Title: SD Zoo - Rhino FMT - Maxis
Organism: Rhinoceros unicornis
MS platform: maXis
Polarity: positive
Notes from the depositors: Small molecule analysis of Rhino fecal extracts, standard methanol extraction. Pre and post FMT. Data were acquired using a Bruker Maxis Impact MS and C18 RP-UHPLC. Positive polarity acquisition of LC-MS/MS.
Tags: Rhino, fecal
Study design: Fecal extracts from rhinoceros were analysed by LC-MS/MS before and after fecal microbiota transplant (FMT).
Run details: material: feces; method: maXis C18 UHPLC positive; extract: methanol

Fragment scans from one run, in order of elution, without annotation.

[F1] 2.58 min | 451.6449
(97.029 14)
(130.050 5)
(168.065 6)
(177.077 4)
(196.061 5)
(204.088 100)
(205.091 10)
(242.066 5)

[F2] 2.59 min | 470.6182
(97.026 7)
(159.067 5)
(204.089 100)
(205.072 7)
(205.091 12)
(298.023 4)
(316.030 9)
(334.045 9)
(364.048 13)
(460.066 5)

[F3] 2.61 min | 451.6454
(97.029 15)
(130.051 4)
(150.055 5)
(204.088 100)
(205.091 13)

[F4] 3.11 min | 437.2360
(231.056 10)
(234.112 5)
(249.109 4)
(253.100 5)
(265.105 6)
(266.110 4)
(316.158 7)
(437.237 100)

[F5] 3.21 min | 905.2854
(283.117 2)
(565.173 1)
(905.287 100)

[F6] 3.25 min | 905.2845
(283.121 5)
(623.070 3)
(903.274 22)
(905.284 100)

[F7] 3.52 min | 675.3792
(87.046 6)
(89.059 22)
(111.047 7)
(120.086 7)
(125.059 7)
(129.056 7)
(133.086 31)
(155.071 7)
(177.115 16)
(180.113 6)
(247.076 10)
(249.093 13)
(255.123 6)
(265.087 13)
(267.101 10)
(293.082 23)
(295.093 6)
(309.167 5)
(311.093 25)
(312.091 8)
(329.115 11)
(345.110 6)
(347.070 6)
(347.151 11)
(348.164 8)
(351.086 100)
(352.083 8)
(369.091 14)
(373.068 10)
(373.164 6)
(437.243 8)
(552.148 5)
(673.342 19)

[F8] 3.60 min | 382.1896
(97.066 28)
(107.086 23)
(189.043 25)
(195.099 27)
(209.082 20)
(211.096 19)
(227.059 52)
(233.072 26)
(237.113 28)
(245.072 49)
(263.081 53)
(331.182 27)
(365.193 33)
(382.188 100)

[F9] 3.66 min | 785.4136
(120.075 1)
(303.140 1)
(341.061 1)
(353.110 1)
(369.164 1)
(405.082 1)
(770.249 1)
(785.415 100)

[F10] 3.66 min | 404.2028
(125.060 10)
(129.106 12)
(133.108 12)
(161.062 15)
(163.027 10)
(239.098 12)
(243.143 11)
(303.141 10)
(305.154 13)
(325.107 10)
(387.074 11)
(401.691 12)
(404.203 100)

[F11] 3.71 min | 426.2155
(99.045 8)
(109.104 7)
(156.009 9)
(156.077 13)
(177.053 6)
(206.082 8)
(209.078 12)
(218.973 6)
(225.092 6)
(239.019 8)
(249.108 7)
(253.092 7)
(267.104 14)
(277.089 9)
(293.025 6)
(294.037 11)
(295.097 15)
(321.025 7)
(325.075 15)
(337.101 8)
(339.031 28)
(340.039 17)
(341.037 8)
(343.087 16)
(349.019 6)
(357.043 10)
(358.055 9)
(367.027 20)
(369.064 7)
(385.042 23)
(387.078 13)
(407.268 7)
(423.222 9)
(424.204 7)
(424.273 15)
(426.213 100)

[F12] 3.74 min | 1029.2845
(369.065 30)
(370.069 6)
(387.076 100)
(388.079 20)
(699.175 89)
(700.178 35)
(701.179 9)

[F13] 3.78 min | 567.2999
(89.060 6)
(125.060 1)
(133.086 8)
(177.055 1)
(177.112 2)
(181.085 1)
(190.090 1)
(199.095 1)
(217.102 2)
(232.096 1)
(233.074 1)
(251.077 2)
(295.154 1)
(303.096 1)
(305.157 2)
(306.157 1)
(309.126 1)
(321.119 2)
(343.090 1)
(349.185 1)
(350.184 1)
(353.096 2)
(369.062 2)
(387.074 3)
(393.209 3)
(481.252 2)
(521.244 1)
(542.275 2)
(542.776 1)
(549.283 1)
(550.287 1)
(564.292 25)
(564.793 19)
(565.295 9)
(565.795 3)
(567.298 100)

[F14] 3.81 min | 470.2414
(81.068 3)
(86.057 3)
(99.043 3)
(123.042 4)
(124.076 2)
(133.084 3)
(144.107 4)
(151.009 2)
(152.059 3)
(156.077 5)
(166.086 3)
(167.074 2)
(179.067 3)
(209.079 5)
(240.137 3)
(251.085 4)
(251.157 3)
(254.115 3)
(279.123 2)
(283.119 3)
(325.077 5)
(337.087 3)
(343.084 6)
(375.208 4)
(387.081 3)
(388.088 2)
(391.197 3)
(393.211 2)
(435.232 4)
(437.241 3)
(445.218 3)
(451.279 3)
(467.228 11)
(467.733 11)
(468.233 2)
(470.243 100)

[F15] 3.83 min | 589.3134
(89.061 4)
(99.045 1)
(111.043 1)
(133.086 4)
(217.108 2)
(233.070 1)
(243.124 1)
(261.129 2)
(277.097 1)
(287.151 1)
(305.154 1)
(349.185 1)
(365.149 1)
(393.213 2)
(419.227 1)
(437.239 2)
(481.263 3)
(503.263 1)
(564.289 3)
(564.790 1)
(586.304 21)
(586.801 14)
(587.304 7)
(587.799 3)
(589.312 100)

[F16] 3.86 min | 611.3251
(89.060 4)
(133.086 3)
(177.112 1)
(217.101 2)
(243.127 2)
(261.133 1)
(305.159 1)
(349.180 2)
(437.242 1)
(481.258 2)
(586.303 3)
(586.807 1)
(608.316 26)
(608.819 16)
(609.318 9)
(611.325 100)

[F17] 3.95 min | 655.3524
(87.046 1)
(89.060 5)
(111.044 2)
(113.059 1)
(133.086 6)
(137.061 1)
(155.070 2)
(177.112 3)
(217.107 1)
(243.122 1)
(261.131 1)
(277.098 1)
(287.147 2)
(305.158 2)
(311.084 1)
(333.064 1)
(349.179 2)
(375.201 1)
(393.208 2)
(437.238 2)
(481.263 2)
(525.290 1)
(630.326 1)
(630.835 1)
(652.345 18)
(652.844 12)
(653.345 6)
(653.850 2)
(655.351 100)

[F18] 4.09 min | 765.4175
(89.059 3)
(133.086 4)
(155.067 1)
(161.061 1)
(165.053 1)
(175.097 1)
(177.110 1)
(178.113 1)
(181.085 2)
(261.129 2)
(305.154 2)
(313.164 1)
(315.141 1)
(331.087 1)
(331.179 1)
(349.180 2)
(367.212 1)
(393.212 3)
(437.237 3)
(438.245 1)
(478.561 1)
(481.257 3)
(525.289 2)
(526.289 1)
(569.311 3)
(609.313 1)
(613.338 1)
(657.377 1)
(762.407 14)
(762.910 13)
(763.333 1)
(763.409 7)
(763.915 2)
(765.416 100)

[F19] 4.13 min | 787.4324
(87.045 3)
(89.060 14)
(131.075 2)
(133.086 14)
(137.059 3)
(166.054 2)
(173.059 2)
(177.112 4)
(221.139 2)
(239.153 2)
(305.156 2)
(331.178 2)
(371.129 2)
(437.242 2)
(481.260 2)
(525.277 2)
(569.311 3)
(784.417 10)
(784.929 5)
(785.425 5)
(785.912 2)
(787.430 100)

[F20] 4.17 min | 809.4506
(86.095 5)
(89.059 8)
(133.087 15)
(137.058 8)
(167.076 4)
(177.111 8)
(297.113 4)
(457.213 5)
(463.189 4)
(806.429 9)
(806.938 9)
(809.443 100)

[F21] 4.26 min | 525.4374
(114.091 7)
(125.062 8)
(140.144 10)
(145.102 5)
(165.103 5)
(199.184 15)
(200.181 6)
(216.209 6)
(237.110 6)
(275.223 7)
(331.083 6)
(391.179 6)
(408.175 5)
(477.112 6)
(493.185 6)
(522.342 9)
(523.271 8)
(525.436 100)

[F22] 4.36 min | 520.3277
(133.103 2)
(137.059 3)
(161.060 2)
(251.135 2)
(279.166 2)
(306.960 2)
(323.119 2)
(325.075 3)
(329.168 2)
(338.139 2)
(349.213 2)
(368.694 2)
(384.259 6)
(393.248 2)
(402.262 3)
(420.289 2)
(477.115 3)
(518.331 3)
(520.326 100)

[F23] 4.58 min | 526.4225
(114.092 6)
(199.181 11)
(270.053 4)
(315.048 7)
(316.060 7)
(331.082 100)
(332.086 14)
(524.410 6)
(526.422 68)

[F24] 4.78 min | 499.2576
(251.096 8)
(269.107 31)
(270.111 6)
(287.118 59)
(288.122 7)
(305.128 100)
(306.130 15)
(323.138 8)
(386.268 4)
(499.256 10)

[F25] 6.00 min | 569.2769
(123.045 7)
(165.058 3)
(179.070 4)
(181.085 4)
(195.105 4)
(197.077 5)
(237.110 5)
(253.140 3)
(267.121 3)
(277.107 4)
(294.146 4)
(295.156 4)
(299.258 8)
(321.162 4)
(378.148 3)
(423.220 3)
(509.255 6)
(510.267 5)
(541.283 7)
(553.252 4)
(567.265 4)
(567.349 4)
(569.274 100)

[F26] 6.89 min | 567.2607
(523.270 7)
(539.271 6)
(565.245 100)
(567.259 69)

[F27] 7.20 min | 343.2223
(105.063 5)
(121.063 6)
(121.102 4)
(123.084 7)
(135.120 8)
(197.081 6)
(341.267 15)
(343.223 100)

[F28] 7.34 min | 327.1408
(123.079 18)
(183.063 18)
(186.221 100)
(193.082 19)
(197.076 16)
(255.123 14)
(325.156 21)

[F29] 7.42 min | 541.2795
(123.044 6)
(137.058 10)
(153.058 7)
(163.074 6)
(181.081 7)
(183.102 5)
(193.086 7)
(195.100 14)
(209.079 6)
(237.105 18)
(293.137 5)
(295.145 5)
(311.143 5)
(327.152 5)
(351.178 8)
(425.213 7)
(465.232 8)
(538.251 45)
(539.260 13)
(541.283 100)

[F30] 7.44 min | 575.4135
(119.088 2)
(123.041 5)
(179.068 2)
(179.106 2)
(183.067 2)
(197.080 2)
(209.078 2)
(237.107 4)
(255.128 1)
(267.119 3)
(269.152 2)
(279.095 1)
(295.139 2)
(353.195 1)
(369.190 2)
(517.266 2)
(535.269 11)
(536.278 2)
(573.371 2)
(573.418 2)
(575.413 100)
